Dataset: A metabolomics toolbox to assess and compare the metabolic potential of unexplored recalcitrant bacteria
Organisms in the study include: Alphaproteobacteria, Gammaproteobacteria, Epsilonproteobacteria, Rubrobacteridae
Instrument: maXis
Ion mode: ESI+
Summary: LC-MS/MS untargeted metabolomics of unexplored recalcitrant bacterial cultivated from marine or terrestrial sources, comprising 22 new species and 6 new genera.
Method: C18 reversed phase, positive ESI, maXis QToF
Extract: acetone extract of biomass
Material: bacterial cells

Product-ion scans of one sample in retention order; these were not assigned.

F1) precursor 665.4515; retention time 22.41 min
665.4519 100
663.4371 9
663.4767 7
663.9391 6
662.9281 3
633.4252 2
633.9272 2
309.2794 2
632.4143 1

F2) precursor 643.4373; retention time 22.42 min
643.4384 100
641.4237 11
641.9256 8
233.0765 3
309.2784 2
611.4128 2
640.9135 2

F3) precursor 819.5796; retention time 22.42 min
819.5796 100
683.4587 1
507.2771 1
614.4354 1
817.5350 1

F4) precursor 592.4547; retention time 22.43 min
592.4546 100
334.2356 11
589.9041 3
335.2391 2
590.4074 2

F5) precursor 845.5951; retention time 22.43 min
845.5947 100
775.5529 2
776.5569 2
507.2787 1
843.1508 1
643.4274 1
843.5970 1

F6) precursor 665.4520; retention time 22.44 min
665.4514 100
663.4371 10
663.4647 8
663.9383 7
662.9300 4
633.4254 3
309.2780 2
632.9186 1
325.2724 1

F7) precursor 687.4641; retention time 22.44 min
687.4642 100
685.4486 9
685.9521 8
684.9424 4
655.4362 3
309.2794 2
654.4313 2
655.9404 2
654.9329 1
656.4437 1

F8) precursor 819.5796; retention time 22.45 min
819.5793 100
614.4369 1
507.2779 1

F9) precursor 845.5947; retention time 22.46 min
845.5959 100
507.2780 1
843.1560 1
843.5984 1
775.5536 1

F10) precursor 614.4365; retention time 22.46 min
614.4364 100
611.9143 28
356.2178 17
612.4146 17
612.9166 6
357.2220 4
303.1919 3
120.0030 2

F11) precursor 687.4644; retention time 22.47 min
687.4647 100
685.9509 10
685.4490 8
684.9433 4
655.9402 3
655.4379 3
654.4344 2
309.2814 2
654.9343 2

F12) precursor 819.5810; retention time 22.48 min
819.5812 100
614.4386 1
507.2779 1

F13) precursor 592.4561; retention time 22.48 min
592.4553 100
334.2357 12
589.9017 5
335.2407 2
590.4037 2
590.9056 2

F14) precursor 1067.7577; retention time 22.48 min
1067.7578 100
1065.7438 11
771.5226 3
843.5432 2
785.5035 2
309.2796 2
786.5053 1
772.5267 1
372.2757 1
844.5436 1

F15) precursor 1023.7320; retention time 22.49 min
1023.7318 100
1021.7168 11
309.2777 2
799.5179 1
727.4950 1
356.2173 1
741.4790 1
728.5029 1

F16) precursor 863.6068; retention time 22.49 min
863.6077 100
861.5706 2
551.3054 1

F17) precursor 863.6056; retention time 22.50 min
863.6066 100
861.5692 2
551.3038 1

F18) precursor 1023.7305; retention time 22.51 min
1023.7314 100
1021.7154 11
727.4966 2
799.5196 2
309.2792 2
741.4776 1
800.5203 1
356.2182 1
728.4969 1

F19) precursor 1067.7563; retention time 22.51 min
1067.7576 100
1065.7418 7
843.5456 3
771.5255 2
785.5009 2
309.2782 1
844.5480 1
786.5054 1
857.5556 1
772.5284 1

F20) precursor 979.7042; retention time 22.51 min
979.7068 100
977.6888 11
755.4935 1
309.2812 1

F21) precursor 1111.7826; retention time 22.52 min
1111.7838 100
1109.7682 7
815.5491 4
829.5292 2
887.5709 2
816.5509 2
830.5350 1
888.5753 1
901.5843 1
309.2792 1

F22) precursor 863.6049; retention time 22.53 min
863.6042 100
551.3016 1
861.5662 1

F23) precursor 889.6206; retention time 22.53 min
889.6198 100
819.5764 3
820.5809 2
551.3030 1
887.6278 1

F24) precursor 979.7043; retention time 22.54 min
979.7025 100
977.6866 9
755.4901 1
309.2791 1
683.4690 1
919.6141 1

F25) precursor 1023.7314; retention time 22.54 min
1023.7289 100
1021.7139 10
799.5179 2
727.4940 1
309.2799 1
356.2153 1
741.4733 1

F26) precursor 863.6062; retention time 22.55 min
863.6053 100
551.3024 1

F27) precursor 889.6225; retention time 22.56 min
889.6209 100
819.5789 2
551.3019 1
887.6248 1

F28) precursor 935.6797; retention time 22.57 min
935.6786 100
933.6545 13
865.6104 3

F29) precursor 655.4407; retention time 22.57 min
655.4388 100
652.9459 2
309.2790 2
621.4235 2
621.9293 1
653.4309 1
305.2482 1

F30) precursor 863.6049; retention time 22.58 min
863.6064 100
551.3020 1

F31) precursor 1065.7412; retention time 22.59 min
1065.7424 100
771.5233 4
843.5439 4
309.2794 3
844.5487 2
783.4904 2
1063.7278 1
785.4999 1
784.4923 1
772.5257 1

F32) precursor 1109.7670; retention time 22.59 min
1109.7690 100
815.5508 5
887.5683 4
827.5168 3
816.5520 2
829.5254 2
309.2788 2
888.5749 2
901.5815 1
828.5150 1

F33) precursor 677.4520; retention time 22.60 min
677.4523 100
675.4910 15
309.2790 3
643.4391 2
674.9592 1
305.2481 1

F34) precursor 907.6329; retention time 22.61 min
907.6339 100
905.5920 2
595.3282 1
309.2791 1

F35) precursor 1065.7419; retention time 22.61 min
1065.7434 100
843.5451 3
771.5226 3
309.2791 2
783.4868 2
844.5472 2
784.4912 1
310.2845 1
772.5273 1
857.5572 1

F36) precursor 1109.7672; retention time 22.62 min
1109.7688 100
815.5501 5
887.5679 3
827.5119 2
888.5732 2
829.5275 2
309.2794 2
828.5158 2
901.5854 1
816.5516 1

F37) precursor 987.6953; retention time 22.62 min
987.6951 100
705.4377 1
199.1700 1
283.2670 1
309.2788 1

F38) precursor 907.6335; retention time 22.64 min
907.6345 100
595.3302 1
905.5927 1

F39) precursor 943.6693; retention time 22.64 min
943.6708 100
941.6565 1
661.4154 1

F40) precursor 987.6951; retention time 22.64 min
987.6960 100
705.4391 1

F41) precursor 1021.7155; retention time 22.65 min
1021.7167 100
309.2799 3
799.5164 2
310.2833 2
199.1699 1
727.4989 1
800.5247 1
813.5375 1
305.2487 1

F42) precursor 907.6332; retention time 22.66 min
907.6323 100
595.3306 2
596.3331 1

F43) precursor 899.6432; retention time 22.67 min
899.6420 100
339.3259 11
89.0592 2

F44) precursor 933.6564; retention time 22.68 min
933.6570 100
595.3312 2

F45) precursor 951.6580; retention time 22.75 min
951.6595 100
897.6328 4

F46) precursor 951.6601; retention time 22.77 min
951.6602 100
897.6372 4
639.3555 2
949.7139 1

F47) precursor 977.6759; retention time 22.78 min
977.6864 100

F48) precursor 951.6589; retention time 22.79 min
951.6596 100
897.6346 4
949.7175 2
96.0816 1
639.3586 1

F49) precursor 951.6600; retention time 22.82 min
951.6594 100
897.6342 5
949.7125 2
96.0808 1
639.3517 1

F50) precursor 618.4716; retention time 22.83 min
618.4703 100
348.2516 10
349.2542 3

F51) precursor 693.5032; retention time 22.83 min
693.5030 100
435.2834 5
667.4661 4
691.4641 4
436.2867 2
309.2785 2

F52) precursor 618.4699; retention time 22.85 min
618.4706 100
348.2517 12
334.2347 3
349.2558 2
277.2163 2

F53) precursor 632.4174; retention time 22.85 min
632.4186 100
630.4993 4
630.9163 2
309.2794 2
630.4250 2
321.2415 1

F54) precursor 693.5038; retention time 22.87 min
693.5026 100
435.2832 6
667.4637 1
606.4691 1
675.4951 1
309.2802 1
436.2866 1
691.4643 1
691.9495 1

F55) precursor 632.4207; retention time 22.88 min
632.4188 100
630.4995 6
630.4191 2
629.9260 2
630.9183 2

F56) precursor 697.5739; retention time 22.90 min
697.5750 100
695.5104 8
667.4649 6
668.4683 4
695.5588 4
695.4578 4
694.9581 3
120.0039 3
309.2803 2
277.2168 1

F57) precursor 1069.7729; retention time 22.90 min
1069.7731 100
1067.7576 20
771.5198 3
787.5169 2
788.5211 1
772.5234 1
843.5425 1
1066.7451 1

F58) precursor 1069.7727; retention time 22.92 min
1069.7733 100
1067.7582 25
771.5242 3
787.5166 3
772.5269 1
788.5214 1
843.5445 1
859.5415 1
309.2780 1
271.1519 1

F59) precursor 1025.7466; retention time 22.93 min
1025.7469 100
1023.7309 27
743.4927 1
727.4956 1
1022.7080 1
728.5031 1
799.5182 1
815.5168 1
744.4965 1
800.5200 1

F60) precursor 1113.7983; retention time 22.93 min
1113.7983 100
1111.7832 27
815.5487 4
831.5433 3
832.5461 2
816.5521 2
817.5554 1
829.5289 1
887.5700 1
903.5645 1

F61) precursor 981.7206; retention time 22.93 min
981.7206 100
979.7050 25
699.4641 1
683.4686 1
756.4983 1

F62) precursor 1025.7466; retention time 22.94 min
1025.7468 100
1023.7307 36
743.4921 1
727.4974 1
1022.7014 1
309.2773 1
728.4979 1
799.5168 1
744.4970 1

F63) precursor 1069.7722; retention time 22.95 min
1069.7734 100
1067.7589 41
771.5227 3
787.5175 3
772.5280 1
843.5427 1
489.2660 1
788.5223 1
785.5032 1

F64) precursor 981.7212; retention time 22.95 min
981.7203 100
979.7052 32
683.4716 1
699.4667 1

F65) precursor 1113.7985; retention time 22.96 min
1113.7993 100
1111.7842 39
815.5502 4
831.5451 3
816.5528 2
832.5472 1
829.5289 1
887.5715 1
533.2925 1
830.5284 1

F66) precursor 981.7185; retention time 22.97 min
981.7211 100
979.7064 41
683.4713 1
699.4662 1
309.2769 1
310.2828 1

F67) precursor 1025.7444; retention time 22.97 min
1025.7468 100
1023.7319 46
727.4958 1
743.4922 1
1022.7079 1
728.5017 1
799.5186 1
309.2783 1
815.5074 1
744.4948 1

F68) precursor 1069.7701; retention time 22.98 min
1069.7729 100
1067.7573 44
771.5222 3
787.5172 2
772.5266 2
788.5219 1
843.5436 1
785.4996 1
859.5399 1
489.2686 1

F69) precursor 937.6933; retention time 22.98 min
937.6935 100
935.6795 42

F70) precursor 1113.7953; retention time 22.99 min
1113.7992 100
1111.7845 43
815.5495 4
831.5452 3
816.5510 3
832.5497 2
829.5297 1
887.5724 1
817.5538 1
903.5648 1

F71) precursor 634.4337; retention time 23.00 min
634.4335 100
632.9203 4
632.4191 3
309.2794 2
307.2652 1

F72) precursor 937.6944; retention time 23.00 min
937.6938 100
935.6795 45

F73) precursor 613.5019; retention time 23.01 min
613.5013 100
611.4131 22
611.9151 21
309.2796 2
307.2629 1
610.9083 1

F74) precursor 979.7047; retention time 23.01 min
979.7073 100
977.6892 7
309.2793 6
307.2643 4
310.2827 3
308.2683 2
683.4731 1
755.4943 1
699.4678 1
697.4509 1

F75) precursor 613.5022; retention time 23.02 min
613.5017 100
611.4128 13
611.9149 12
309.2786 1
307.2658 1
81.0695 1

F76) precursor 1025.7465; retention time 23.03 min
1025.7460 100
1023.7308 45
727.4978 1
743.4902 1
799.5187 1
728.5004 1
741.4741 1
744.4976 1

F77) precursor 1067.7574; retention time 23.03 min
1067.7573 100
1065.7307 7
309.2787 6
771.5219 6
307.2638 3
787.5145 2
785.5029 2
310.2825 2
772.5266 2
843.5420 2

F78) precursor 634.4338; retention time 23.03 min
634.4327 100
632.4182 3
309.2791 2
632.9228 1
307.2636 1

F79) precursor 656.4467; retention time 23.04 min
656.4465 100
654.9360 2
654.4326 2
309.2780 2
307.2638 1

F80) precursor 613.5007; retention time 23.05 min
613.5005 100
611.4134 5
611.9141 5
309.2788 1

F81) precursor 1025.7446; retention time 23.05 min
1025.7461 100
1023.7305 36
727.4949 2
743.4901 1
799.5166 1
728.4969 1
309.2775 1

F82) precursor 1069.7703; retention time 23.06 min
1069.7716 100
1067.7565 36
771.5229 4
787.5170 3
772.5261 2
843.5427 1
788.5223 1
785.4998 1
844.5459 1
489.2696 1

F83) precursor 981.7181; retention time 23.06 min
981.7192 100
979.7040 35
699.4629 1
683.4692 1
700.4673 1

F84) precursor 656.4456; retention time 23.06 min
656.4458 100
654.4628 3
309.2790 2
654.9359 2
370.2320 2
654.4333 2
307.2629 1

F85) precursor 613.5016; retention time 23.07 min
613.5021 100
611.4144 5
611.9158 5
326.2688 1

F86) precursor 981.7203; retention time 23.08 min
981.7205 100
979.7056 34
683.4699 1
699.4611 1
755.4927 1

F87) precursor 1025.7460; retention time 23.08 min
1025.7451 100
1023.7301 37
727.4966 2
743.4924 1
799.5162 1
728.4999 1

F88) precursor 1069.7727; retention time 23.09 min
1069.7711 100
1067.7560 37
771.5222 3
787.5173 2
772.5263 1
843.5413 1
788.5208 1
785.5027 1
859.5382 1
309.2789 1

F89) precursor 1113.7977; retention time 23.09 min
1113.7985 100
1111.7832 34
815.5470 5
831.5443 4
816.5528 2
832.5472 1
829.5280 1
887.5684 1
903.5613 1
817.5529 1

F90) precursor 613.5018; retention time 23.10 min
613.5012 100
611.4134 8
611.9152 8
326.2697 1

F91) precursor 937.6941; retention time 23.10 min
937.6932 100
935.6780 36

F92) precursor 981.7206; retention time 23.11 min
981.7192 100
979.7045 44
683.4655 1

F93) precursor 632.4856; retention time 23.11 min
632.4857 100
348.2509 11
309.2777 2
349.2540 2
307.2639 2

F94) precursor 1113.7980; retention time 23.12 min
1113.7972 100
1111.7826 42
815.5466 6
831.5406 4
816.5524 3
832.5447 2
887.5657 2
829.5275 1
533.2942 1
830.5317 1

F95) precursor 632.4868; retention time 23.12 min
632.4863 100
348.2516 12
349.2549 3
309.2810 2
307.2644 1

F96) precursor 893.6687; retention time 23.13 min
893.6678 100
891.6520 38

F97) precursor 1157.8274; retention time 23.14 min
1157.8239 100
1155.8091 36
859.5753 5
875.5707 4
860.5787 3
876.5746 2
931.5946 1
873.5533 1
877.5790 1
577.3224 1

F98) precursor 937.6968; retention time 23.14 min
937.6937 100
935.6788 52
634.4340 1
634.9368 1
639.4442 1

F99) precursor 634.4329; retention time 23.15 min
634.4334 100
632.4857 44
348.2511 3
307.2632 2
309.2793 2
632.4196 1
349.2544 1
632.9191 1
310.2831 1

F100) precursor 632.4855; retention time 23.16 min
632.4853 100
348.2505 15
309.2787 3
349.2545 3
307.2626 2
95.0853 1
630.4887 1
310.2819 1
